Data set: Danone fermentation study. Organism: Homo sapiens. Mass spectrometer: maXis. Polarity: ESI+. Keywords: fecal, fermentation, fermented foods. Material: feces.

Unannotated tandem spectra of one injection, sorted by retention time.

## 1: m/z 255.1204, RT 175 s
84.0794;6 105.0323;10 122.0663;8 123.1193;6 146.0443;6 151.0947;6 153.0305;8 153.0906;6 165.1283;6 167.1162;17 182.1369;6 183.0701;6 191.0500;8 195.1060;8 198.8206;7 210.0828;15 219.1047;10 232.1339;6 237.1418;6 251.0315;6 253.1893;10 255.1189;100

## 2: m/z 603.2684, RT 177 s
209.0478;7 227.0584;19 245.0692;37 246.0721;3 263.0798;39 264.0835;4 415.1637;100 416.1671;19 417.1684;3 433.1728;4

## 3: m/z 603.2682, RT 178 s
209.0483;4 227.0587;16 245.0689;30 263.0793;35 281.0888;3 415.1637;100 416.1669;19 417.1692;4 433.1732;6

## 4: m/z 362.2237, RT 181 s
80.0535;7 89.0585;97 99.0782;8 102.0672;28 105.0346;13 124.0802;16 133.0846;100 146.0934;5 155.0973;18 163.0741;93 164.0804;13 168.1085;5 174.0820;5 177.1102;54 199.1263;7 222.1397;5 233.0947;5 234.0921;5 243.0946;6 302.1440;5 327.1992;5 362.2195;6

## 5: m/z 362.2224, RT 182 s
89.0540;15 105.0310;21 107.0508;9 133.0872;17 149.0543;11 156.1019;12 157.1015;12 163.0750;100 175.0960;11 176.9998;9 191.1406;10 197.1157;14 202.0320;11 246.9970;10 247.1294;9 258.1054;10 305.1116;12 334.1755;12 345.6748;13 347.1753;14 352.1673;10 360.2381;12

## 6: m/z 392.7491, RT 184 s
89.0601;98 111.0684;11 124.0767;17 133.0838;100 144.0732;21 155.0982;31 162.0284;9 174.0910;10 177.1129;35 188.1015;36 193.0822;10 199.1284;12 199.1839;10 221.1363;24 232.1281;9 237.0779;9 259.0861;9 265.1607;19 300.0925;11 302.0551;10 302.1933;10 384.7401;12

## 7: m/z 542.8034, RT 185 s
89.0560;12 133.0838;17 181.0470;14 199.0953;19 201.0549;13 233.0827;14 235.0905;14 283.1491;13 334.0957;16 335.1841;14 337.1039;100 347.0477;13 360.1566;12 385.6522;13 408.1413;12 507.4988;24 523.8197;30 534.2972;89 534.7940;27 535.2891;14 539.2149;15 541.1451;14

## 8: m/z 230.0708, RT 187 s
95.0486;2 105.0324;65 106.0360;5 149.0582;22 150.0624;20 160.9910;6 163.0268;7 179.0012;16 180.0040;2 181.0361;6 197.0121;20 207.0536;4 212.1020;3 215.0227;31 225.0652;7 230.0703;100

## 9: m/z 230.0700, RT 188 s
77.0367;3 105.0322;67 106.0358;10 149.0592;20 150.0631;23 160.9897;11 163.0261;8 179.0004;17 181.0397;6 197.0115;25 207.0527;8 212.0998;3 215.0222;31 216.0248;3 225.0661;8 230.0699;100

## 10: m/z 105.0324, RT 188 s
77.0372;11 78.0406;1 95.0481;11 105.0328;100

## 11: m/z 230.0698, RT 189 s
77.0370;2 105.0324;60 106.0356;8 117.0001;2 119.0011;2 145.0173;2 149.0593;15 150.0611;18 160.9910;5 163.0278;5 179.0005;14 180.0033;2 181.0367;3 197.0112;22 198.0165;3 207.0529;5 212.1023;3 215.0215;30 216.0263;3 225.0647;8 230.0698;100

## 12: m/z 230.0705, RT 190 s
105.0321;62 106.0345;7 145.0189;3 149.0577;17 150.0612;21 163.0279;4 178.9998;12 181.0383;9 183.0385;2 197.0112;22 199.0173;2 207.0536;4 212.1003;5 215.0217;31 216.0207;2 225.0633;8 230.0703;100

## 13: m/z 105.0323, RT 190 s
77.0373;14 95.0469;11 96.0484;1 99.0256;1 105.0324;100

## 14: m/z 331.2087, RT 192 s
105.0339;7 149.0588;100 150.0618;3 329.1894;5 331.2083;96

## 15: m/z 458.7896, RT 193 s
89.0586;100 124.0824;9 133.0851;76 144.0735;17 177.1123;16 179.0026;8 188.1044;31 199.0963;8 199.1264;16 210.1195;8 221.1316;14 232.1324;13 233.0793;42 234.0817;7 247.0552;14 247.0850;7 249.1435;7 251.1672;8 315.0617;7 384.2222;8 456.2366;8 457.1414;13

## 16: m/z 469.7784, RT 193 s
87.0448;20 89.0578;67 133.0858;59 166.0922;24 177.1114;58 188.1005;29 211.1232;21 232.1305;32 233.0774;36 254.1409;24 255.7497;21 261.1093;72 285.1597;22 344.1737;79 450.2758;26 461.2704;46 461.7543;20 467.1879;36 467.2255;36 467.2617;100 468.2303;29 468.2631;21

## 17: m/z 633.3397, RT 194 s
89.0587;9 133.0842;11 177.1107;3 181.0511;3 221.1339;4 251.0736;4 256.0767;5 267.0523;3 277.0955;4 287.1400;4 305.1577;7 309.1601;3 337.1123;4 349.1908;4 393.2101;4 622.3443;16 622.8510;8 623.3583;6 630.3317;28 630.8375;18 631.3423;13 633.3372;100

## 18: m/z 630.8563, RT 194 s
89.0587;50 90.0641;28 133.0844;81 145.0866;21 175.0955;25 177.1130;31 181.0468;26 189.0443;24 193.8466;20 261.1293;19 277.0811;19 305.1510;20 307.1519;21 319.1499;28 331.1839;20 337.1018;32 393.2180;50 611.3597;46 611.8611;44 619.8752;42 622.3431;91 622.8492;100

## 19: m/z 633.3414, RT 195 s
89.0573;22 133.0845;18 137.0547;6 177.1137;12 221.1419;9 283.1702;5 331.1745;5 337.0983;6 349.1689;7 350.1979;5 365.1385;10 371.2224;6 393.2084;8 438.2294;7 525.2931;12 622.3469;21 622.8572;18 623.8686;8 630.3292;35 630.8426;29 631.3182;6 633.3400;100

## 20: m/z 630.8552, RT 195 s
89.0584;58 105.0356;27 133.0832;77 157.0947;24 177.1105;51 181.0509;26 195.1161;34 215.0222;40 239.1488;28 305.1567;45 313.0902;26 332.1797;26 337.1027;27 386.2189;25 393.2076;28 437.2341;29 438.2433;24 505.2178;24 622.3466;95 622.8481;73 623.3418;26 630.8558;100

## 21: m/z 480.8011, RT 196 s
89.0578;99 105.0338;13 133.0836;100 144.0748;21 156.0720;11 166.0832;24 177.1123;57 188.1050;25 199.1250;33 210.1168;19 221.1378;55 232.1318;19 243.1513;26 252.1128;13 257.1271;13 265.1790;13 300.1721;15 441.8289;11 463.9078;14 472.2800;15 472.7849;16 479.2377;25

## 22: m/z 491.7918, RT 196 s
87.0412;19 89.0577;51 90.0637;23 133.0852;100 144.0775;51 155.0998;20 165.0423;21 166.0879;26 177.1111;28 188.1070;37 199.1207;19 232.1307;24 233.0875;25 267.0474;18 276.1572;26 281.1221;20 472.2831;27 475.2377;23 483.2740;38 483.7830;49 489.2339;22 489.3011;23

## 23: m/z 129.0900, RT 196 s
83.0867;8 93.0673;11 94.0750;5 111.0318;4 111.0816;10 114.0474;4 118.9698;3 129.0890;100

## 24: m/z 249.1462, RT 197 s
81.0695;8 97.0957;10 105.0325;14 131.0009;8 151.1118;7 167.0358;7 171.0304;7 172.1128;7 173.0797;8 197.0142;7 203.0447;14 204.0517;13 210.0026;7 215.0299;9 216.0502;8 221.0713;17 226.0877;8 230.0573;10 231.1756;7 232.0735;9 244.0888;8 249.1463;100

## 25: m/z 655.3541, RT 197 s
89.0581;19 133.0833;13 177.1129;7 199.0948;5 261.1352;5 290.1019;5 309.1631;5 337.1063;38 338.1046;41 339.1090;16 349.1819;8 360.1028;5 371.2021;8 393.2007;5 459.2518;5 481.2614;8 644.3600;27 644.8579;16 652.3447;37 652.8476;29 653.3528;34 655.3535;100

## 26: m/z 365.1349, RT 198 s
108.9589;1 115.0666;1 119.0859;2 121.0621;1 137.0617;1 139.0768;1 139.1088;1 167.0688;3 194.1357;2 199.9089;1 214.1143;1 215.0242;3 222.0577;1 228.0679;1 270.0110;1 279.0578;2 316.1253;1 321.1733;1 339.8355;2 349.2003;2 363.1395;2 365.1362;100

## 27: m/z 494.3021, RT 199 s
89.0579;89 90.0613;9 102.0669;11 128.0689;20 131.0664;13 133.0840;100 146.0952;23 155.0993;21 168.1064;18 177.1129;42 199.1248;34 215.0191;12 221.1367;39 228.0487;9 286.1394;12 464.1343;9 474.3560;99 475.3609;42 491.2028;10 491.2572;13 492.2172;9 494.3094;11

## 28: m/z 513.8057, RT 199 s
89.0578;100 90.0579;28 131.0658;28 133.0840;58 149.0624;26 166.0954;28 167.0696;29 177.1104;53 188.1044;26 223.1117;31 232.1368;39 233.0753;41 254.1409;61 295.1069;27 389.1375;28 463.2459;26 489.5959;28 494.2989;34 505.2985;66 511.2349;26 512.1433;35 513.8115;39

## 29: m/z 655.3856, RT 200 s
85.0322;7 121.0300;8 133.0835;22 151.0377;15 155.0739;9 283.1792;8 298.7765;6 329.1287;8 330.8636;7 337.1051;92 338.1053;100 343.1661;10 357.1207;8 365.1414;6 375.0994;7 387.2253;7 429.2618;7 459.2798;7 503.1367;7 652.3533;10 653.3305;7 653.3829;7

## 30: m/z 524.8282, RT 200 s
80.0521;12 87.0443;17 89.0577;47 117.0893;13 131.0705;11 133.0845;100 144.0748;14 155.0950;9 166.0906;21 177.1123;35 188.1044;21 210.1113;19 221.1385;26 232.1358;13 237.1318;9 243.1190;8 265.1647;13 295.6875;10 299.1306;8 357.1801;8 480.2449;10 523.2730;36

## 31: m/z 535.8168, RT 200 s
89.0590;100 133.0847;75 144.0768;16 151.0488;15 177.1131;30 188.1039;75 210.1168;36 221.1459;20 232.1283;48 242.9955;15 254.1461;22 265.1617;20 274.1770;19 276.1543;32 313.1049;19 325.2000;14 326.1136;16 525.3401;14 527.3023;87 527.8127;47 533.9866;15 535.8122;51

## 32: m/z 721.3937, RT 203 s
87.0416;3 89.0576;12 90.0620;3 133.0848;20 177.1106;10 181.0507;4 283.1711;3 287.1476;3 349.1828;3 351.2176;3 407.2068;3 415.2511;3 481.2563;3 525.2885;3 710.3996;23 710.9028;22 711.4003;6 711.9083;3 718.3830;20 718.9089;30 719.4132;20 721.3925;100

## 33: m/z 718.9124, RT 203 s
89.0538;73 97.0639;49 133.0807;46 181.0477;49 239.1554;37 337.1036;36 349.1798;38 371.2232;53 406.1949;39 407.2010;79 415.1960;37 472.2097;93 473.2134;83 476.3240;47 481.2592;44 525.2819;67 686.4274;39 707.9058;51 710.4072;92 716.4341;52 716.9487;54 718.9218;100

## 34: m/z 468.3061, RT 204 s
85.0642;2 110.0650;3 149.0671;2 155.1047;2 156.0739;7 157.0790;2 163.0684;2 171.0977;2 229.0523;2 233.0746;2 245.0783;2 246.9645;2 267.1626;3 283.0229;2 309.1822;2 351.1760;2 422.3011;10 423.2902;3 465.2831;2 466.2852;3 466.3156;4 468.3085;100

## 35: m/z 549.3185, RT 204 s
89.0580;10 133.0836;5 177.1165;5 233.0757;14 337.1039;100 338.1086;19 547.2183;3 547.2871;4

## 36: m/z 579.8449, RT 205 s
87.0439;55 89.0605;69 133.0827;74 166.0863;26 177.1088;63 210.1129;27 221.1429;29 232.1333;96 254.1366;31 263.1279;35 276.1524;26 337.1081;35 338.1168;24 343.1436;27 365.1362;44 462.1145;24 569.3517;42 571.3378;91 571.8367;54 577.2954;42 577.7484;24 579.8408;100

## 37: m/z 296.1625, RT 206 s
81.0580;11 96.0815;13 124.0748;100 125.0829;42 136.0729;13 149.1016;12 164.0715;17 195.0915;13 197.0057;11 197.1122;21 210.1147;10 211.1241;30 215.0205;14 224.1280;12 239.1523;13 263.1718;10 265.0249;10 265.1332;15 271.1132;13 283.1433;17 285.1625;45 296.1616;75

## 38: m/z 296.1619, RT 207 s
83.0880;23 124.0739;100 125.0840;43 126.0916;19 133.1027;17 151.0674;14 151.1076;19 152.0457;15 164.0637;15 167.1128;12 210.1146;15 211.1245;19 215.0119;16 223.1219;16 225.1387;20 269.1295;19 270.1324;16 285.0640;12 285.1588;40 293.0922;17 294.1678;14 296.1593;62

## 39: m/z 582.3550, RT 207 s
89.0582;75 102.0672;13 121.1019;9 133.0835;71 155.0970;14 164.0787;13 177.1117;100 199.1240;34 221.1368;39 243.1495;17 267.1581;18 293.1715;10 337.1075;12 338.1059;14 412.4625;8 421.1870;10 425.7201;8 448.7277;13 533.1656;12 562.2819;9 579.3453;12 582.3562;15

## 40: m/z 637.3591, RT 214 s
144.0723;11 152.0705;16 163.0463;11 197.0124;11 299.1355;11 321.1381;13 323.2008;14 331.1569;13 335.2046;15 337.1039;20 343.1667;17 344.1713;24 365.1377;18 394.2162;13 466.2339;100 467.2399;69 468.2440;26 469.2546;13 557.2217;18 591.3220;59 592.3248;25 637.3542;64

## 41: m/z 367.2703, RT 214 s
105.0330;6 117.0906;26 124.0736;4 135.1036;5 149.0591;4 175.1343;7 176.1341;3 211.1348;3 262.1278;3 267.1564;4 274.1438;4 287.1177;5 293.2085;4 307.1665;4 318.1514;4 333.2214;4 337.0930;3 339.6971;3 347.1077;6 365.0483;3 365.1360;100 365.1973;18

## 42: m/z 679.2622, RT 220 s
163.0745;3 253.1313;4 262.1106;8 267.0533;3 307.1546;3 336.1889;3 337.1035;68 338.1047;11 350.1910;4 363.1756;5 365.1331;100 366.1375;22 373.0878;4 383.1342;3 384.0359;3 385.1762;4 409.1718;3 417.1306;4 465.6795;3 586.0477;4 672.2927;4 677.3199;5

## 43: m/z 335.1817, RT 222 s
105.0325;4 106.0345;2 130.0497;2 149.0615;10 150.0626;7 151.0724;2 193.1073;2 216.2065;4 245.1239;3 252.9903;2 283.0934;3 289.1063;5 293.6897;2 297.1922;2 305.0989;2 314.1682;3 324.6509;2 333.0885;18 333.1415;3 333.1676;4 333.1993;3 335.1834;100

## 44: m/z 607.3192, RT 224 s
81.0294;14 180.1003;100 181.1037;14 203.1245;11 259.1413;10 293.1700;13 301.1589;31 303.1706;52 304.1726;13 305.1469;10 315.0769;11 317.1343;10 322.9621;11 331.1164;10 337.0139;10 337.1147;30 365.1454;17 389.1543;11 434.1094;10 482.2292;11 554.7183;12 605.2899;29

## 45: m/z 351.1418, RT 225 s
113.0768;16 131.9915;16 133.0762;23 150.0435;14 154.0199;14 171.1130;14 196.0715;15 197.0071;20 224.1223;20 255.0753;14 255.1412;19 278.0925;16 291.1145;15 295.2281;17 301.0009;15 331.1198;17 331.1874;30 333.2110;16 334.2133;20 349.1605;40 349.1971;65 351.1433;100

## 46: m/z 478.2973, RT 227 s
271.1402;4 380.3331;94 381.3341;18 382.3359;7 398.3439;25 399.3432;16 457.2440;3 478.3000;100

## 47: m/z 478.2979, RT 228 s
89.0561;4 95.9118;3 139.0377;3 168.1186;4 189.1097;3 196.2063;3 197.0137;3 199.0938;3 293.2029;4 301.1136;4 371.1592;3 380.3307;90 381.3365;29 382.3333;5 398.3411;27 399.3481;15 400.3572;4 403.2193;3 421.2200;3 475.2720;3 478.3000;100

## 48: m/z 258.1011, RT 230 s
85.0983;40 105.0353;22 109.0658;22 119.0148;39 145.0958;31 160.9747;29 163.0723;30 164.0563;38 164.0790;100 184.9560;43 185.0658;26 195.0902;42 199.0783;53 215.0257;23 215.1090;43 220.0258;35 230.9385;38 239.1741;30 241.1564;26 254.1504;23 258.1051;71

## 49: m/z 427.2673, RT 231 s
101.0699;8 106.0250;7 109.0996;8 110.0759;11 123.1150;7 140.0732;7 143.0910;8 156.0858;7 164.9808;8 169.1224;7 199.1107;8 211.0870;10 213.0737;8 221.1251;8 237.1898;7 245.0802;8 283.0562;7 303.1679;10 406.1397;7 407.2315;11 425.2166;16 427.2658;100

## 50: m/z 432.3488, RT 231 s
91.0591;13 146.0146;16 161.1319;19 170.1223;12 185.1198;13 209.1243;14 233.0837;13 242.1191;13 243.1225;16 255.2094;15 262.1093;12 263.0805;12 273.2296;15 293.2061;17 295.1628;14 298.2016;17 309.1262;18 367.1646;12 414.3330;100 415.3433;39 416.2510;14 430.2229;16

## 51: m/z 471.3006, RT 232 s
99.0398;3 145.0498;4 149.0549;3 177.1152;3 202.1073;4 232.9764;3 233.0785;30 234.0808;6 235.0845;4 235.1214;3 261.0685;5 261.1093;100 262.1089;15 324.1618;4 340.1460;5 353.2172;3 465.7237;3 469.2322;5 469.2820;5 471.3049;24

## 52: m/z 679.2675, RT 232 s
107.0384;6 180.1018;12 183.0771;5 243.0272;9 243.1521;6 311.1222;7 337.1041;77 338.1104;19 341.2032;6 343.1459;7 347.1288;6 363.2175;7 365.1328;100 365.6794;6 366.1406;33 401.2311;7 462.1145;8 468.2420;6 469.1273;8 485.2872;8 537.1642;6 677.3763;7

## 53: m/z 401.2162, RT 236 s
83.0835;12 105.0382;10 141.0841;11 163.0698;13 163.1134;10 175.0961;12 184.0718;13 187.1135;11 189.1161;14 210.0190;11 213.1158;16 213.1621;13 286.1013;11 291.2049;10 296.0956;16 331.2206;11 354.1768;12 367.1852;12 383.2244;15 399.2314;11 399.2953;18 401.2152;100

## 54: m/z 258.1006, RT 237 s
105.0332;31 115.0056;8 117.0861;7 118.0925;4 157.0506;5 160.9898;18 163.0746;45 164.0792;27 179.0000;32 180.0038;5 186.0716;5 191.0608;9 193.0560;4 197.0109;45 197.0820;41 198.0765;4 206.0900;17 209.0685;14 215.0217;87 216.0229;8 240.1273;8 258.0997;100

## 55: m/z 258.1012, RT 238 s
105.0323;20 106.0346;4 117.0925;5 160.9902;9 163.0739;16 164.0778;14 166.0548;3 173.0467;4 179.0014;14 180.0051;4 191.0562;6 197.0119;34 197.0833;19 206.0882;16 209.0649;6 215.0226;40 216.0211;4 237.0470;3 239.1274;3 240.1339;3 255.0507;2 258.1009;100

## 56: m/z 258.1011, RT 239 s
105.0321;21 106.0339;5 117.0897;7 118.0937;5 125.0512;3 145.0691;4 160.9907;13 163.0743;23 164.0783;24 177.0666;3 179.0014;16 191.0578;4 197.0110;38 197.0842;29 206.0894;17 207.0561;4 209.0686;8 215.0227;37 233.0344;3 239.1261;3 240.1341;3 258.1005;100

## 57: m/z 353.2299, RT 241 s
81.0301;3 83.0069;2 95.0814;2 121.0652;3 124.0859;2 125.0929;2 171.1188;2 181.0858;5 192.0646;4 196.0619;2 197.0096;2 203.1131;2 285.1172;3 287.0632;2 293.1381;2 295.0650;2 304.1665;3 306.1192;3 313.0940;4 332.1881;3 351.2175;14 353.2305;100

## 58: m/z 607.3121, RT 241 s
166.0847;23 180.0988;28 229.0758;11 261.1127;20 262.1109;12 301.1540;43 305.1923;9 334.1778;10 337.0974;13 365.1363;45 366.1403;50 367.1362;21 369.1946;16 387.2050;39 388.2131;18 389.2007;10 464.2259;13 465.2264;21 507.2383;10 589.2987;24 590.3179;11 607.3135;100

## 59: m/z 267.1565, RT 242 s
104.0405;5 106.0256;4 107.0880;4 119.0820;4 121.1002;5 134.1075;4 149.0934;5 164.9998;4 176.0178;8 176.1481;5 183.0672;6 185.1284;5 214.0965;4 229.0749;4 231.1036;5 232.1076;5 233.1830;4 234.0449;5 247.1143;5 249.1794;13 251.1094;6 267.1552;100

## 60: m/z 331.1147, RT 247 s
105.0343;6 121.1002;3 149.0584;81 150.0609;6 331.1157;100

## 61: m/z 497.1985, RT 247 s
117.0677;9 133.0986;6 155.0747;4 213.1098;4 235.1319;4 257.0882;4 257.1140;5 259.0935;40 260.0971;4 261.0064;3 261.1098;58 262.1140;16 271.0613;4 317.1337;9 337.1025;4 377.1522;12 437.1816;14 438.1868;5 448.4391;4 495.2590;10 495.2918;6 497.2010;100

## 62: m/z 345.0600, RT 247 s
79.0536;4 99.0077;4 105.0317;32 125.1016;5 134.0252;4 141.0883;5 149.0970;4 163.0736;100 164.0775;13 165.0822;5 165.1288;4 227.0650;8 230.1714;5 264.1375;4 273.1376;4 276.1063;4 293.2055;6 311.2170;11 329.0293;5 330.0324;17 343.2126;6 345.0615;55

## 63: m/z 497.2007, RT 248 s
175.1119;4 259.0927;100 260.0955;16 261.1091;50 437.1753;5 494.2157;3 497.2007;22
